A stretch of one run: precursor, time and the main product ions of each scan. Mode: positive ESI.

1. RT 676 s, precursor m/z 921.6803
peak_list = {159.124: 22, 184.145: 16, 277.185: 13, 283.264: 19, 292.282: 17, 309.207: 36, 309.239: 56, 309.284: 100, 310.202: 14, 310.234: 29, 310.258: 59, 310.289: 43, 311.223: 13, 311.250: 25, 311.277: 24, 407.198: 16, 851.539: 13, 879.209: 13}

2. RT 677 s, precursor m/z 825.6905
peak_list = {167.972: 17, 283.200: 21, 283.245: 100, 283.280: 77, 284.158: 20, 284.257: 44, 284.294: 53, 285.215: 28, 285.242: 21, 285.289: 22, 309.250: 22, 821.722: 40, 822.493: 21, 822.711: 21, 822.753: 33, 823.578: 23, 823.720: 57, 823.758: 50}

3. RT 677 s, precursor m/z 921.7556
peak_list = {176.153: 2, 285.141: 2, 309.232: 7, 309.268: 9, 309.306: 10, 310.205: 2, 310.241: 6, 310.293: 7, 522.364: 3, 652.646: 2, 851.654: 2, 851.698: 3, 851.744: 4, 852.722: 3, 917.691: 3, 918.813: 2, 919.615: 2, 921.765: 100}

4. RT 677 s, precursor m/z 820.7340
peak_list = {255.248: 8, 283.142: 8, 283.184: 25, 283.280: 100, 284.180: 6, 284.279: 16, 311.312: 13, 820.731: 7}

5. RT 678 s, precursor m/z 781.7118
peak_list = {255.243: 19, 283.266: 100, 284.266: 67, 311.291: 15, 643.529: 21, 644.544: 23}

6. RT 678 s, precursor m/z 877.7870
peak_list = {283.251: 51, 283.287: 67, 284.228: 17, 284.279: 45, 309.203: 20, 309.243: 72, 309.315: 100, 310.228: 27, 310.257: 48, 310.304: 34, 310.354: 30, 311.247: 17, 311.315: 25, 874.730: 21, 874.815: 82, 875.618: 21, 875.788: 25, 875.817: 28}

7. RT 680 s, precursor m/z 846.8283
peak_list = {283.251: 97, 284.258: 29, 284.303: 12, 285.267: 5, 309.268: 100, 310.272: 25, 310.330: 8, 311.284: 4}

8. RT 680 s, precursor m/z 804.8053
peak_list = {283.264: 100, 284.269: 22, 309.275: 18, 310.282: 16}

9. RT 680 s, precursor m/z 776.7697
peak_list = {283.263: 100, 283.321: 19, 284.265: 23}

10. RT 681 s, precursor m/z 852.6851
peak_list = {239.179: 29, 284.285: 26, 290.245: 28, 309.228: 30, 309.253: 24, 309.291: 46, 309.333: 100, 310.332: 43, 311.203: 26, 327.108: 30, 535.461: 32, 564.435: 29, 617.485: 27, 617.599: 28, 633.225: 29, 680.536: 25, 781.731: 34, 782.747: 50}

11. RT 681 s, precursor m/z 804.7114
peak_list = {283.219: 66, 283.257: 69, 283.315: 100, 284.162: 6, 284.224: 17, 284.300: 18, 284.330: 19, 285.330: 9, 309.205: 17, 309.269: 35, 309.334: 69, 310.220: 8, 310.260: 10, 310.282: 13, 310.319: 21, 311.265: 5, 311.341: 12, 312.383: 5}

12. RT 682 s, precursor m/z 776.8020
peak_list = {255.241: 7, 283.272: 100, 284.228: 5, 284.278: 17, 311.311: 6}

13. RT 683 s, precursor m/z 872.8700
peak_list = {309.293: 100, 310.259: 21, 310.280: 18, 310.315: 16, 335.258: 4}

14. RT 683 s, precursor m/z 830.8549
peak_list = {233.049: 5, 236.994: 5, 283.273: 52, 284.272: 8, 285.294: 4, 309.286: 100, 310.294: 29, 311.292: 8}

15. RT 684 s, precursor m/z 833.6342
peak_list = {283.258: 4, 284.267: 1, 309.277: 5, 310.278: 3, 311.279: 1, 830.693: 2, 831.696: 2, 833.639: 100}

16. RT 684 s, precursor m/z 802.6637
peak_list = {283.258: 100, 284.262: 15, 309.273: 79, 310.279: 20}

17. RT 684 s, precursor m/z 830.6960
peak_list = {129.104: 4, 164.866: 4, 283.140: 4, 283.204: 15, 283.248: 20, 283.288: 24, 283.307: 29, 309.171: 17, 309.207: 59, 309.259: 59, 309.319: 100, 310.191: 7, 310.217: 13, 310.256: 18, 310.318: 22, 310.338: 24, 353.272: 6, 765.603: 7}

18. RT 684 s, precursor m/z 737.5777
peak_list = {283.305: 100, 284.306: 45, 284.335: 49, 285.289: 50, 311.320: 60, 312.344: 45, 477.450: 45, 517.893: 50, 735.449: 60, 735.577: 65}

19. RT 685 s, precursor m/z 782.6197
peak_list = {121.054: 58, 133.948: 100, 135.080: 59, 158.995: 65, 202.972: 59, 215.173: 82, 222.022: 75, 283.202: 58, 283.236: 86, 283.283: 66, 309.228: 65, 324.974: 72, 363.203: 70, 407.219: 72, 503.335: 79, 643.593: 97, 644.508: 96, 646.286: 85}

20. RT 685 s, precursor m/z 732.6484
peak_list = {283.259: 100, 284.265: 20}

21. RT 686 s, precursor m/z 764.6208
peak_list = {106.967: 27, 142.936: 36, 173.140: 27, 223.984: 22, 255.207: 22, 283.264: 100, 284.265: 70, 286.299: 24, 309.134: 23, 309.247: 36, 413.245: 32, 455.249: 21, 465.504: 22, 495.355: 21, 704.877: 26, 761.565: 45, 761.668: 22, 761.719: 28}

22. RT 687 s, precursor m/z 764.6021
peak_list = {142.936: 52, 255.250: 58, 281.239: 23, 283.153: 25, 283.265: 89, 283.287: 100, 284.265: 48, 285.268: 36, 481.300: 22, 541.780: 23, 643.459: 20, 760.728: 20, 761.401: 25, 761.610: 29, 761.662: 49, 762.478: 22, 762.534: 27, 762.680: 34}

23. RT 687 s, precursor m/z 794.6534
peak_list = {177.071: 10, 189.179: 12, 287.152: 8, 339.174: 8, 352.210: 7, 395.259: 8, 571.491: 8, 589.544: 11, 643.344: 9, 689.475: 10, 737.602: 7, 790.606: 8, 791.623: 14, 791.682: 9, 792.431: 9, 792.569: 9, 792.628: 14, 794.655: 100}

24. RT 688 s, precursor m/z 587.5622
peak_list = {175.033: 53, 213.119: 83, 234.006: 57, 263.149: 42, 283.136: 48, 283.266: 100, 377.112: 46, 426.378: 46, 505.043: 57, 585.490: 43, 585.545: 42}

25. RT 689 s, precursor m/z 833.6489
peak_list = {108.095: 2, 142.925: 2, 149.142: 2, 151.167: 2, 196.107: 2, 281.188: 2, 283.285: 3, 309.232: 3, 309.275: 3, 309.308: 6, 310.239: 4, 310.305: 4, 833.650: 100}

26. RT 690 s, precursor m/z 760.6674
peak_list = {283.184: 4, 283.264: 100, 284.263: 21, 309.278: 92, 310.277: 21, 311.290: 5}

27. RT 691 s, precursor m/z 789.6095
peak_list = {283.233: 53, 283.262: 100, 284.246: 30, 309.241: 54, 309.274: 72, 309.314: 74, 309.333: 76, 310.248: 30, 310.287: 39, 310.322: 33, 311.329: 74, 587.628: 35, 786.598: 49, 786.660: 39, 786.797: 49, 787.514: 35, 787.598: 68, 787.683: 59}

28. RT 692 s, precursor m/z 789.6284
peak_list = {309.278: 1, 310.279: 1, 789.620: 100}

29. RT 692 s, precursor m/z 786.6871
peak_list = {283.271: 5, 309.279: 100, 310.282: 24, 310.310: 24}

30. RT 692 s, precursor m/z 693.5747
peak_list = {203.180: 37, 255.249: 61, 283.270: 100, 284.274: 74, 285.250: 43, 311.285: 61, 311.328: 34, 691.620: 38}

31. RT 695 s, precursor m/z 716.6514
peak_list = {142.946: 11, 195.013: 14, 255.162: 16, 255.254: 21, 283.169: 26, 283.211: 68, 283.287: 100, 284.245: 20, 284.301: 26, 307.242: 11, 309.191: 14, 309.233: 24, 309.271: 30, 309.302: 25, 312.283: 13, 386.999: 12, 517.039: 12, 714.627: 12}

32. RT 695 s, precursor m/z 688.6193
peak_list = {255.257: 10, 283.218: 35, 283.283: 100, 284.178: 6, 284.217: 9, 284.289: 21, 311.267: 5, 311.314: 8}

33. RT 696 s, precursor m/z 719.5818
peak_list = {255.239: 1, 283.259: 5, 283.299: 2, 284.253: 1, 284.309: 1, 437.381: 1, 717.639: 1, 717.718: 1, 719.572: 100}

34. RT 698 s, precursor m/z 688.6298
peak_list = {255.183: 7, 255.231: 6, 255.264: 8, 283.214: 26, 283.301: 100, 284.233: 5, 284.287: 17, 284.310: 18, 311.274: 4, 311.316: 4, 311.341: 7}

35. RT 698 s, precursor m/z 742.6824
peak_list = {112.066: 8, 112.134: 13, 271.126: 11, 283.207: 16, 283.247: 13, 283.290: 19, 283.313: 15, 309.236: 24, 309.297: 100, 309.333: 29, 310.223: 15, 310.269: 9, 310.317: 11, 359.223: 9, 421.395: 8, 457.326: 12, 675.987: 9, 740.481: 12}

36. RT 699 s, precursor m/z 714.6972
peak_list = {283.157: 5, 283.292: 100, 284.228: 9, 284.285: 16, 309.228: 22, 309.291: 75, 309.316: 79, 310.296: 17}

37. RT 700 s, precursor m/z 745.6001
peak_list = {283.272: 1, 309.250: 1, 309.296: 1, 309.323: 1, 310.285: 1, 310.328: 1, 311.230: 1, 743.604: 1, 745.599: 100}

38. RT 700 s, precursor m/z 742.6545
peak_list = {283.289: 9, 309.183: 17, 309.216: 21, 309.305: 100, 310.226: 7, 310.304: 22, 311.312: 5}

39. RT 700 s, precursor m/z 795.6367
peak_list = {144.950: 47, 149.051: 40, 195.082: 48, 210.031: 60, 267.222: 38, 283.267: 100, 324.936: 41, 362.134: 39, 362.937: 41, 445.261: 46, 508.346: 41, 791.370: 41, 791.589: 70, 791.651: 94, 792.680: 87, 793.636: 97, 793.679: 83, 793.723: 66}

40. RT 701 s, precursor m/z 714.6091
peak_list = {137.146: 7, 283.152: 8, 283.176: 9, 283.243: 69, 283.279: 63, 283.319: 23, 284.268: 21, 284.304: 19, 284.329: 10, 309.191: 7, 309.233: 32, 309.261: 62, 309.298: 100, 309.353: 16, 310.247: 8, 310.303: 22, 311.251: 8, 328.286: 6}

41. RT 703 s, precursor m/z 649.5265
peak_list = {176.063: 1, 234.928: 1, 255.226: 2, 255.264: 1, 269.083: 1, 283.258: 5, 284.265: 2, 285.270: 1, 309.332: 1, 311.292: 2, 312.295: 2, 367.344: 1, 445.030: 1, 475.146: 1, 480.378: 1, 563.271: 1, 647.698: 1, 649.535: 100}

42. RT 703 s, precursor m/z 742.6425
peak_list = {97.094: 7, 162.063: 12, 199.120: 7, 282.257: 7, 283.294: 8, 307.280: 10, 308.280: 10, 309.216: 53, 309.277: 100, 309.311: 99, 310.231: 15, 310.255: 15, 310.289: 24, 311.216: 15, 311.254: 26, 311.280: 25, 311.318: 46, 740.621: 8}

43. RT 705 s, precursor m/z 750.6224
peak_list = {239.084: 11, 327.212: 12, 631.557: 10, 705.399: 9, 746.446: 27, 746.508: 60, 746.567: 89, 746.615: 55, 746.685: 26, 746.727: 25, 747.480: 100, 747.555: 99, 747.618: 74, 747.710: 50, 748.452: 19, 748.520: 57, 748.591: 50, 748.697: 23}

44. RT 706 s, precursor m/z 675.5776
peak_list = {174.036: 19, 236.171: 18, 255.219: 100, 280.231: 15, 283.249: 56, 284.258: 42, 285.263: 20, 309.270: 53, 310.270: 19, 311.287: 32, 329.223: 17, 333.144: 16, 375.985: 18, 394.307: 16, 605.522: 20, 611.390: 18, 611.449: 20, 673.614: 45}

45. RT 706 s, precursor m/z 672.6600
peak_list = {175.967: 27, 255.200: 63, 255.231: 50, 255.264: 53, 256.246: 31, 283.224: 95, 283.271: 100, 283.306: 67, 284.273: 49, 284.314: 26, 309.241: 92, 309.279: 46, 309.299: 53, 310.267: 45, 310.305: 44, 327.255: 30, 330.197: 30, 409.227: 27}

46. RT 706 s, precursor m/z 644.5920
peak_list = {255.220: 5, 255.263: 4, 283.188: 20, 283.264: 100, 284.263: 18, 311.295: 6}

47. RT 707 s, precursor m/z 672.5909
peak_list = {139.966: 10, 250.988: 10, 255.214: 19, 283.206: 16, 283.250: 100, 284.216: 11, 284.253: 17, 309.148: 11, 309.201: 15, 309.220: 15, 309.275: 82, 309.322: 15, 310.263: 25, 311.168: 9, 311.298: 12, 327.190: 10, 355.166: 9, 452.966: 9}

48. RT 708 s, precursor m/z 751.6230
peak_list = {747.526: 10, 747.632: 5, 748.388: 6, 748.560: 7, 748.603: 7, 748.658: 4, 749.499: 47, 749.579: 60, 749.668: 100}

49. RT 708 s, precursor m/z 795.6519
peak_list = {133.977: 45, 193.085: 73, 223.037: 52, 225.158: 48, 239.105: 46, 240.103: 58, 269.228: 60, 285.257: 72, 312.304: 44, 365.361: 50, 384.224: 51, 405.935: 46, 525.351: 46, 751.810: 48, 792.566: 78, 793.515: 50, 793.603: 100, 793.717: 83}

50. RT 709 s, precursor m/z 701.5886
peak_list = {133.016: 40, 211.062: 36, 222.966: 57, 272.921: 45, 281.191: 35, 281.225: 54, 282.201: 33, 285.007: 34, 309.198: 72, 309.251: 100, 325.242: 41, 327.350: 37, 339.167: 40, 390.187: 41, 411.274: 35, 417.936: 33, 423.327: 34, 441.247: 45}

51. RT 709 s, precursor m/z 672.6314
peak_list = {104.963: 10, 206.791: 11, 233.037: 12, 239.238: 10, 282.230: 15, 283.160: 29, 283.267: 100, 284.242: 18, 284.272: 44, 285.242: 11, 295.292: 14, 297.287: 10, 309.256: 80, 309.280: 88, 310.279: 27, 393.262: 10, 471.286: 13, 658.763: 10}

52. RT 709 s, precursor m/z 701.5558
peak_list = {111.009: 52, 125.126: 40, 265.277: 37, 281.223: 47, 283.267: 100, 309.195: 57, 309.277: 44, 310.277: 46, 339.159: 39, 381.024: 53, 396.202: 52, 423.370: 38, 450.979: 38, 463.212: 39, 491.024: 38, 565.062: 43, 631.344: 40, 632.566: 44}

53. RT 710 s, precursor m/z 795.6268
peak_list = {169.057: 69, 198.998: 69, 224.982: 88, 239.116: 77, 271.210: 81, 311.291: 82, 312.292: 92, 330.976: 81, 331.212: 74, 387.939: 69, 398.387: 73, 466.949: 77, 494.175: 69, 659.415: 97, 791.654: 96, 793.548: 77, 793.610: 99, 793.729: 100}

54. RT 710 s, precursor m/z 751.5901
peak_list = {114.092: 5, 206.156: 5, 215.072: 5, 239.099: 5, 327.086: 6, 340.909: 5, 401.278: 5, 467.350: 8, 612.451: 7, 747.525: 6, 747.591: 5, 747.662: 6, 748.578: 15, 748.660: 8, 749.359: 5, 749.523: 56, 749.600: 100, 749.753: 7}

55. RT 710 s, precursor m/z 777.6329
peak_list = {117.923: 56, 190.989: 64, 215.032: 86, 224.986: 57, 239.086: 64, 272.975: 80, 309.273: 64, 309.317: 59, 311.309: 57, 355.207: 60, 473.316: 62, 519.397: 69, 646.294: 62, 705.649: 60, 706.404: 63, 706.504: 73, 773.395: 56, 774.543: 100}

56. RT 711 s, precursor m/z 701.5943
peak_list = {156.072: 47, 186.962: 41, 281.250: 91, 283.264: 47, 308.292: 47, 309.275: 85, 309.297: 100, 310.289: 88, 340.189: 43, 345.142: 54, 346.981: 54, 411.071: 47, 622.060: 70, 625.578: 42, 631.496: 50, 634.575: 42, 698.463: 45, 699.353: 45}

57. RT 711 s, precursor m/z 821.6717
peak_list = {155.078: 63, 223.162: 72, 231.170: 84, 250.181: 68, 274.063: 71, 316.038: 61, 329.164: 62, 352.269: 78, 371.045: 58, 373.220: 61, 403.259: 100, 527.464: 62, 541.346: 66, 549.174: 59, 582.011: 57, 676.402: 67, 704.642: 67}

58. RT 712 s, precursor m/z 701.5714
peak_list = {119.991: 1, 125.958: 1, 145.092: 1, 176.068: 1, 203.107: 1, 281.247: 1, 282.260: 1, 283.268: 1, 289.188: 1, 295.155: 1, 307.262: 1, 310.289: 1, 311.288: 1, 421.225: 1, 527.126: 1, 527.327: 1, 631.519: 1, 701.573: 100}

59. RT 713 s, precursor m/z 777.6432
peak_list = {132.982: 6, 156.993: 5, 167.057: 5, 217.088: 6, 239.017: 5, 261.216: 5, 284.231: 5, 297.283: 5, 329.209: 4, 354.020: 4, 413.240: 5, 643.455: 5, 701.594: 4, 738.559: 6, 773.642: 5, 774.621: 4, 775.626: 6, 777.640: 100}

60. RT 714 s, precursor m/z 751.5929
peak_list = {151.141: 20, 245.106: 20, 299.042: 38, 311.269: 25, 321.137: 24, 329.005: 23, 353.152: 23, 412.082: 24, 467.389: 29, 469.323: 21, 579.360: 40, 705.500: 20, 706.512: 28, 707.495: 21, 747.373: 22, 747.636: 21, 748.607: 36, 749.646: 100}

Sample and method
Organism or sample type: Actinomycetes
Study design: Actinomycete strains were extracted with different solvents and profiled by LC-MS/MS to mine peptides and other novel compounds. The design compares extracts of several strains and extraction fractions.
Study: T ISH SEVEN STRAIN MODELLING
